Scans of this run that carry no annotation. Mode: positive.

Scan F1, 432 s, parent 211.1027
86.0783,13% 98.0410,16% 114.0638,2% 138.0990,6% 139.1054,2% 150.0233,1% 151.0093,1% 154.0414,8% 155.1132,1% 165.1058,2% 166.0783,1% 168.1045,1% 178.0802,2% 183.0692,2% 183.1138,4% 209.0880,2% 211.1031,100%

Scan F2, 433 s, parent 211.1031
86.0788,19% 97.0474,3% 98.0392,3% 114.0693,6% 127.0609,3% 137.0401,2% 138.1005,3% 154.0437,3% 155.1222,2% 166.0899,2% 183.1146,9% 185.1317,3% 194.0043,2% 211.1031,100%

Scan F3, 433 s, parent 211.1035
86.0790,16% 87.0272,1% 87.0768,1% 87.0903,1% 98.0398,5% 114.0621,1% 125.0482,1% 126.0698,1% 126.1058,1% 134.9512,1% 137.0739,1% 138.1031,1% 154.0430,3% 155.0441,1% 155.1175,1% 166.0899,1% 168.0449,1% 171.0823,1% 183.1140,6% 184.1183,1% 209.0957,1% 211.1038,100%

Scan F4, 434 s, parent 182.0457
84.0637,3% 87.0801,6% 96.9498,6% 118.0336,4% 125.0488,5% 137.0443,6% 140.0403,5% 153.1087,5% 155.0875,17% 162.0355,4% 169.0275,9% 182.0464,100%

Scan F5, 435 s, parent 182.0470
85.0615,3% 99.0336,3% 110.0497,4% 111.0229,3% 112.0312,3% 123.0585,2% 124.0768,3% 136.0522,7% 147.0611,3% 153.1102,14% 155.0918,5% 158.9412,4% 164.0391,10% 164.9174,4% 165.0441,2% 182.0450,100%

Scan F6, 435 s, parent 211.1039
86.0783,15% 87.0823,2% 97.0809,1% 98.0401,2% 110.0393,3% 114.0652,2% 123.0678,2% 135.0897,2% 137.0289,2% 138.0979,5% 141.0795,2% 150.0972,2% 151.1205,3% 154.0407,8% 166.0821,1% 183.1145,9% 184.1144,3% 211.1044,100%

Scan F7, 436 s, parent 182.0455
84.0262,6% 86.0730,5% 100.8646,6% 112.0426,7% 112.0969,8% 116.8839,4% 123.0657,5% 135.9384,5% 138.0407,20% 140.0436,8% 142.0919,7% 147.0628,5% 153.1106,16% 155.0180,4% 155.0871,5% 155.1221,5% 156.0942,5% 164.0388,19% 165.0468,5% 165.0676,5% 178.9832,7% 182.0472,100%

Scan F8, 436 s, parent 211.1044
82.0494,3% 84.0604,3% 86.0797,22% 98.0395,8% 105.0502,3% 109.0551,3% 110.0701,3% 114.0725,2% 137.0520,3% 138.1021,6% 149.0872,2% 154.0392,5% 166.0896,3% 166.9702,2% 167.1229,4% 181.0530,2% 183.1136,8% 184.1191,1% 194.0846,2% 211.1041,100%

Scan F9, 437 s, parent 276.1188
82.0115,7% 84.0628,14% 91.0377,26% 112.0513,16% 120.0565,42% 129.0786,7% 136.0496,7% 146.0341,9% 148.9322,7% 153.0699,6% 166.0680,9% 171.9458,8% 189.0616,8% 219.0309,7% 221.0790,8% 230.0527,8% 231.1083,20% 259.0938,97% 260.0997,22% 265.1049,10% 274.2183,7% 276.1196,100%

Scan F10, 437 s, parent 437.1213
136.0503,32% 137.0560,4% 185.0566,4% 203.0301,5% 203.0645,100% 204.0694,15% 207.0746,17% 208.0722,4% 366.0995,4%

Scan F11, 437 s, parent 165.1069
84.9389,4% 95.0419,17% 104.0190,3% 120.0545,48% 121.0550,5% 122.0461,3% 123.0492,4% 125.0493,3% 131.0298,4% 133.0444,4% 140.0302,9% 148.0502,6% 149.0485,3% 165.1085,100%

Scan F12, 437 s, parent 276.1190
84.0269,8% 84.0671,22% 88.0596,9% 91.0360,45% 117.9624,8% 120.0579,40% 130.0343,9% 136.0511,9% 139.0612,9% 151.0371,9% 157.0477,10% 175.0512,26% 186.0939,22% 205.0690,10% 214.0851,16% 231.1085,7% 252.8651,10% 259.0963,100% 260.0977,20% 261.0131,8% 274.2215,23% 276.1197,93%

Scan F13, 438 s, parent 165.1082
95.0412,8% 103.0378,7% 115.1056,8% 120.0366,8% 120.0566,28% 122.0436,7% 122.0627,6% 123.0794,8% 125.0488,8% 130.0412,7% 135.0610,5% 139.0630,7% 139.0972,7% 165.1080,100%

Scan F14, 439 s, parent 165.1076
110.0382,8% 118.0436,9% 120.0564,64% 122.0615,8% 125.0447,9% 131.9794,8% 135.0687,8% 136.9276,7% 139.0939,19% 141.0735,7% 147.0668,9% 165.1089,100%

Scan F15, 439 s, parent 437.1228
119.0250,6% 136.0470,21% 203.0629,100% 204.0725,3% 207.0750,20% 235.0701,4% 241.9739,3% 366.1009,4% 405.2014,4% 417.1413,3%

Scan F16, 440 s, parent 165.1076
95.0427,8% 117.9356,8% 119.0390,7% 120.0583,52% 122.0611,11% 124.0602,19% 131.0274,5% 137.0540,8% 148.0637,7% 165.1068,100%

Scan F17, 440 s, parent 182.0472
83.0363,13% 84.0371,10% 85.0623,7% 97.0593,7% 99.0355,9% 138.0371,13% 138.1010,9% 140.0449,23% 147.0657,7% 153.1111,13% 155.0515,13% 156.0406,11% 161.0287,9% 164.0336,9% 179.0415,9% 182.0471,100%

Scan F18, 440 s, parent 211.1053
84.0221,1% 86.0798,17% 98.0420,10% 105.0551,2% 109.0595,3% 114.0483,2% 114.0725,4% 124.0573,2% 136.0595,3% 138.1008,4% 150.0249,2% 150.0746,4% 154.0176,1% 154.0439,8% 154.9928,2% 155.1244,3% 164.1060,2% 165.1082,3% 167.1238,2% 183.1161,8% 185.0698,2% 211.1048,100%

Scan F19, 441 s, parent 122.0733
83.0446,9% 93.0425,6% 94.0454,8% 97.9774,6% 103.0351,8% 105.0488,100% 106.0519,6% 122.0743,25%

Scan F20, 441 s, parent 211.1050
84.0653,2% 86.0806,11% 98.0398,12% 111.0602,2% 114.0714,4% 127.0724,2% 138.1009,7% 153.0389,1% 153.0714,2% 154.0444,6% 155.0553,2% 155.1257,1% 156.1278,2% 168.1069,2% 168.9646,3% 169.0416,2% 183.0840,2% 183.1117,5% 184.1169,3% 185.1294,2% 194.0793,1% 211.1050,100%

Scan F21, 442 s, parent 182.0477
98.0808,9% 111.0715,9% 112.0571,8% 116.0424,10% 125.0531,6% 127.1005,6% 138.0303,7% 138.0506,4% 138.0747,9% 139.0610,9% 140.0441,7% 153.1179,6% 155.0873,8% 156.1080,5% 164.0412,30% 182.0464,100%

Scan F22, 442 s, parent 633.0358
181.0492,5% 217.0807,5% 226.9904,5% 244.0769,5% 246.0440,6% 298.0297,7% 299.0011,5% 300.0125,6% 300.0317,6% 301.0007,8% 304.0986,7% 327.0490,5% 356.0038,7% 356.9980,7% 358.0040,6% 358.1410,5% 370.0825,5% 371.0336,6% 399.8986,5% 518.1170,5% 544.0212,6% 633.0363,100%

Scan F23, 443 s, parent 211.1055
86.0799,24% 97.9346,3% 98.0416,5% 113.0494,4% 114.0711,9% 115.0721,4% 126.0206,4% 138.1005,10% 139.0590,2% 140.0204,3% 140.1206,5% 154.0456,10% 166.0923,8% 183.1136,10% 185.1242,5% 196.0517,3% 211.1049,100%

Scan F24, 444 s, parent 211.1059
82.0442,2% 86.0793,15% 98.0403,7% 110.0514,3% 114.0693,6% 128.0578,2% 135.0844,2% 138.1080,6% 140.0237,2% 154.0464,3% 155.0547,2% 156.1363,3% 167.1217,2% 168.0460,2% 169.0726,1% 170.0681,1% 183.1182,7% 194.0696,2% 211.1068,100%

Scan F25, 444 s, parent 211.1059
81.0197,1% 86.0810,16% 98.0397,4% 99.0466,3% 114.0534,2% 122.0381,2% 131.9680,2% 133.9045,1% 135.0904,2% 138.1021,5% 154.0447,7% 155.1350,1% 166.0812,2% 168.1075,1% 169.0771,4% 183.1159,11% 184.1198,1% 195.0357,1% 211.1059,100%

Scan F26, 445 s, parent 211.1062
84.0675,2% 86.0804,19% 97.0354,3% 98.0393,1% 100.0575,2% 114.0525,1% 114.0715,7% 123.0613,2% 127.0628,2% 138.1017,8% 141.0640,2% 154.0448,7% 168.0508,3% 172.0759,2% 175.0953,2% 179.0729,2% 181.0509,2% 183.1028,2% 183.1249,3% 192.0282,2% 194.0816,3% 211.1059,100%

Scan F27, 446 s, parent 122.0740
79.0399,10% 94.0493,9% 103.0345,5% 105.0315,11% 105.0518,100% 106.0524,6% 122.0736,26%

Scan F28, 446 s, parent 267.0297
84.0663,12% 85.0232,9% 107.0295,11% 110.0490,6% 112.0559,9% 120.0601,9% 130.0272,7% 147.0860,6% 161.0739,8% 171.0624,8% 181.1012,8% 186.0841,15% 189.0212,11% 203.0422,8% 221.0485,6% 252.0117,12% 265.1016,6% 267.0290,100%

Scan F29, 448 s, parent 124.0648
83.0472,12% 96.0470,5% 106.0527,12% 107.0292,5% 115.9579,4% 124.0645,100%

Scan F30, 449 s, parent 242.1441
85.0221,9% 86.0760,23% 113.0819,11% 120.0612,18% 129.0795,16% 130.0592,8% 133.0464,7% 136.0507,20% 141.0749,18% 144.0827,8% 152.1173,10% 154.0242,8% 154.0485,7% 156.0508,9% 181.0653,15% 185.1396,10% 193.0962,11% 209.0853,10% 215.1030,11% 225.1266,27% 226.1229,26% 242.1448,100%

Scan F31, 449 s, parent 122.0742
103.0350,3% 105.0499,100% 106.0506,8% 122.0750,28%

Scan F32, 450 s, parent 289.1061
80.9263,24% 83.0430,19% 86.0791,17% 105.0517,40% 106.0560,40% 108.0483,20% 110.0508,63% 115.0638,16% 116.0484,74% 118.0675,19% 146.0704,26% 173.0986,40% 174.0993,16% 185.1376,22% 211.0829,18% 214.0969,17% 216.0357,17% 218.8346,16% 223.1135,43% 242.2110,16% 251.1090,100% 251.8097,18%

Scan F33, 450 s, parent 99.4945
74.9242,20% 87.9847,65% 96.9924,100% 97.9864,13%

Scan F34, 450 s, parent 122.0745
79.0404,7% 105.0507,100% 122.0756,28%

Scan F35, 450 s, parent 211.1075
84.0739,3% 86.0799,21% 97.0844,3% 110.0501,2% 113.0893,4% 114.0707,7% 123.0283,3% 125.0533,3% 138.1042,2% 153.0410,3% 154.0455,6% 155.0540,5% 167.1241,3% 168.0498,1% 183.1163,13% 211.1072,100%

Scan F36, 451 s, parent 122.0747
79.0413,4% 97.9892,5% 105.0507,100% 106.9919,6% 116.9418,3% 122.0742,17%

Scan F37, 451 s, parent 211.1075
86.0804,12% 87.0694,2% 87.0874,2% 98.0396,2% 110.0784,2% 111.0146,2% 114.0701,3% 115.0756,1% 125.0477,1% 127.0638,2% 140.1112,1% 154.0458,4% 155.0441,2% 155.1310,1% 166.0940,2% 183.1183,12% 195.0742,1% 211.1074,100%

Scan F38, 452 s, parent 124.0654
97.0560,6% 107.0404,3% 115.9421,4% 124.0645,100%

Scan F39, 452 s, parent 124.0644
98.9282,4% 105.0404,5% 113.9276,5% 124.0642,100%

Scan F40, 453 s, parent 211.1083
86.0804,23% 92.0318,3% 98.0443,4% 109.0463,3% 110.0509,2% 113.0491,3% 126.0500,1% 138.0800,3% 139.1011,2% 151.0263,3% 153.0398,2% 154.0483,7% 155.0585,2% 155.1259,5% 156.1177,2% 166.0950,1% 167.1028,3% 183.1166,3% 183.2164,3% 188.0314,2% 194.0870,3% 211.1082,100%

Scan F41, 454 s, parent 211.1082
86.0805,9% 96.0614,2% 98.0419,7% 125.0724,2% 127.1161,1% 138.1043,5% 139.1069,2% 140.1801,1% 154.0504,5% 154.9420,2% 168.1084,1% 169.0690,2% 183.1204,11% 191.0735,2% 193.0309,2% 197.1267,2% 211.1099,100%

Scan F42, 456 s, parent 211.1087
86.0809,26% 94.0465,4% 98.0436,10% 114.0721,13% 137.0863,3% 138.0955,4% 154.0420,6% 155.0506,4% 155.1072,3% 169.0677,2% 183.1120,5% 183.1247,6% 184.1056,4% 211.1086,100%

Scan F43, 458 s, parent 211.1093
86.0816,14% 98.0434,6% 114.0698,2% 115.0565,3% 132.0785,2% 138.0566,2% 138.1032,5% 139.1076,3% 140.1154,4% 145.0156,3% 147.0636,3% 151.0674,4% 153.0389,2% 154.0462,12% 155.1039,2% 155.1265,7% 165.1135,3% 166.0031,2% 168.1257,2% 183.1271,4% 203.0095,3% 211.1081,100%

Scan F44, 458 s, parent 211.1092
86.0824,27% 87.0829,6% 98.0432,20% 99.0454,2% 114.0713,11% 122.0690,2% 138.0396,2% 138.1072,2% 140.1177,2% 154.0496,9% 154.0704,4% 155.1292,5% 157.1003,3% 166.0968,6% 169.0739,2% 177.0561,3% 183.1189,11% 184.1262,5% 195.0922,3% 209.0954,4% 211.1096,100%

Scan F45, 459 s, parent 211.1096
86.0811,11% 98.0396,6% 99.0457,2% 114.0738,2% 125.0505,2% 150.0501,2% 154.0519,8% 155.1304,2% 156.1117,2% 165.0499,3% 166.0523,2% 168.0949,1% 183.1217,6% 185.1248,2% 191.8248,3% 211.1089,100%

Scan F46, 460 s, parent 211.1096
84.0671,1% 86.0822,15% 87.0844,2% 98.0440,4% 99.0412,2% 114.0722,4% 127.0539,2% 137.0751,2% 138.0839,2% 154.0482,10% 155.1321,2% 168.0420,2% 168.1093,2% 183.1168,4% 184.1211,3% 211.1085,100%

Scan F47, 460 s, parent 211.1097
84.0653,2% 86.0825,12% 87.0850,2% 98.0443,8% 100.0607,2% 114.0746,2% 122.0642,1% 122.0843,2% 123.0980,2% 138.1066,2% 139.1071,2% 141.0345,4% 153.0369,2% 154.0452,2% 155.0501,2% 166.0689,2% 167.0965,2% 168.0727,2% 180.0365,2% 183.1199,3% 194.0889,2% 211.1100,100%

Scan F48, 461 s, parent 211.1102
85.0247,3% 85.0683,4% 86.0818,16% 97.0691,3% 98.0424,15% 100.0258,2% 114.0714,5% 125.0645,2% 152.9714,2% 154.0508,9% 154.1077,4% 155.1331,3% 166.0293,3% 168.1127,2% 183.1162,5% 211.1107,100%

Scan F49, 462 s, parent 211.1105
86.0676,2% 86.0837,11% 86.1190,1% 95.0564,2% 98.0446,5% 114.0703,1% 137.0845,2% 138.1053,7% 154.0482,4% 155.0584,1% 166.0939,2% 169.0497,1% 183.1193,3% 184.1174,2% 209.0938,2% 211.1100,100%

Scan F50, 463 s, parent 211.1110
84.0332,2% 86.0818,26% 87.0772,2% 97.0468,2% 98.0439,13% 109.0844,3% 114.0716,2% 138.1062,3% 139.1024,1% 152.0465,3% 154.0405,4% 154.0600,4% 154.0963,3% 155.0534,1% 162.0651,2% 166.0981,4% 168.1242,2% 175.1081,2% 183.0799,2% 184.1181,2% 211.1097,100%

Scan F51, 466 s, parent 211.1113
86.0674,3% 86.0821,20% 87.0820,2% 98.0452,8% 99.0496,2% 109.0822,2% 114.0723,4% 114.0938,3% 138.1050,4% 150.0680,2% 153.0381,3% 153.0738,2% 154.0467,4% 155.1249,2% 166.1059,1% 166.9520,2% 167.0400,3% 168.1127,1% 169.0745,2% 183.0380,3% 183.1200,11% 211.1115,100%

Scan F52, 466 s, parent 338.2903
83.0716,17% 95.0722,8% 97.0526,8% 97.0851,9% 100.0610,14% 109.0823,9% 114.0737,11% 125.0773,8% 125.1123,11% 135.0965,16% 149.1090,13% 184.1382,12% 198.1510,8% 207.1708,10% 212.1749,9% 226.1824,11% 286.1276,9% 296.2873,13% 303.2418,8% 303.2613,9% 321.2660,47% 338.2900,100%

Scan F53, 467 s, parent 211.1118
81.0316,3% 86.0827,28% 87.0853,6% 98.0078,3% 98.0414,6% 112.0063,2% 114.0749,5% 115.0767,2% 127.0641,3% 138.1060,4% 140.1250,3% 153.0409,4% 154.0494,9% 154.1252,2% 155.0495,2% 155.1302,3% 164.0571,2% 168.0497,2% 183.1183,4% 184.1169,2% 209.1009,3% 211.1111,100%

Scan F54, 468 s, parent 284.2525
83.0808,11% 85.0869,6% 95.0698,8% 98.0785,7% 115.9472,5% 155.9874,7% 163.0616,8% 222.8277,6% 225.0227,6% 230.8525,4% 234.8590,4% 238.8470,4% 256.8281,6% 261.8484,5% 265.1796,5% 267.8524,4% 279.8701,10% 284.2523,100%

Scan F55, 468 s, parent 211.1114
86.0813,10% 87.0807,3% 98.0435,14% 99.0468,1% 112.0961,2% 114.0821,4% 127.0723,5% 138.1071,6% 140.1332,4% 141.0369,2% 153.0188,2% 154.0516,6% 155.0519,3% 155.1297,3% 165.1165,2% 167.1255,2% 183.1075,2% 183.1263,4% 185.1371,2% 192.0537,4% 211.1100,100%

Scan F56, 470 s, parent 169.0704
83.0453,8% 98.0359,6% 99.0412,8% 138.9581,8% 141.0795,14% 143.1112,5% 151.9176,4% 169.0709,100%

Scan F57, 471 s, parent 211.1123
86.0825,18% 87.0874,2% 98.0423,9% 110.0490,2% 127.0670,1% 136.0516,3% 137.0512,2% 138.1059,2% 148.0851,3% 151.0145,2% 153.0432,4% 154.0493,5% 159.0891,2% 168.1313,3% 183.1222,6% 209.0936,2% 211.1128,100%

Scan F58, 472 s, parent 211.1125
86.0813,14% 98.0429,8% 111.0771,3% 119.0689,2% 138.0774,3% 138.1022,5% 153.0519,3% 154.0529,3% 170.0139,2% 174.1035,2% 183.1252,7% 184.1270,2% 184.9867,2% 185.1366,2% 194.0255,2% 211.1128,100%

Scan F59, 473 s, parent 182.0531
125.0536,15% 135.0699,16% 138.0531,7% 139.1043,10% 140.0514,11% 153.1196,6% 164.0512,12% 182.0543,100%

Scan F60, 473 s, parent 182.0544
121.0607,8% 125.0479,6% 127.1032,4% 140.0508,11% 140.9323,5% 153.1069,5% 154.1237,7% 155.0965,9% 156.0408,7% 156.1324,5% 163.0317,5% 164.0128,8% 164.0507,12% 182.0535,100%

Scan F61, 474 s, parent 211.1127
83.0373,3% 86.0823,19% 97.0481,2% 98.0440,17% 99.0476,2% 114.0735,10% 127.0267,2% 127.0902,2% 138.1056,3% 146.0578,3% 153.0423,5% 154.0532,4% 155.0428,4% 158.0050,1% 183.1202,6% 192.0753,2% 194.0843,2% 211.1120,100%

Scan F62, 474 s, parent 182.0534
86.0777,4% 105.0537,6% 109.0779,5% 116.0299,3% 123.0168,3% 125.0510,5% 133.0515,3% 135.0731,6% 148.9453,4% 153.1144,10% 155.0951,3% 163.0999,3% 164.0477,9% 165.0450,4% 182.0526,100%

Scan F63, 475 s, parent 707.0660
184.8531,4% 224.0267,3% 225.0279,7% 226.0111,3% 226.9903,3% 284.9643,3% 285.9676,4% 297.0433,2% 298.0314,3% 299.0147,4% 300.0161,5% 358.9711,3% 359.9861,3% 371.0577,5% 372.0390,3% 373.0438,6% 429.0241,5% 430.0198,3% 431.0309,6% 447.0258,3% 447.0594,3% 707.0668,100%

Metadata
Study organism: Escherichia coli
Acquired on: maXis 4G
Sample: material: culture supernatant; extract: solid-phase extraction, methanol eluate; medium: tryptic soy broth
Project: AMG Bloom Attack
Tags: bacteria, cultures, bloom
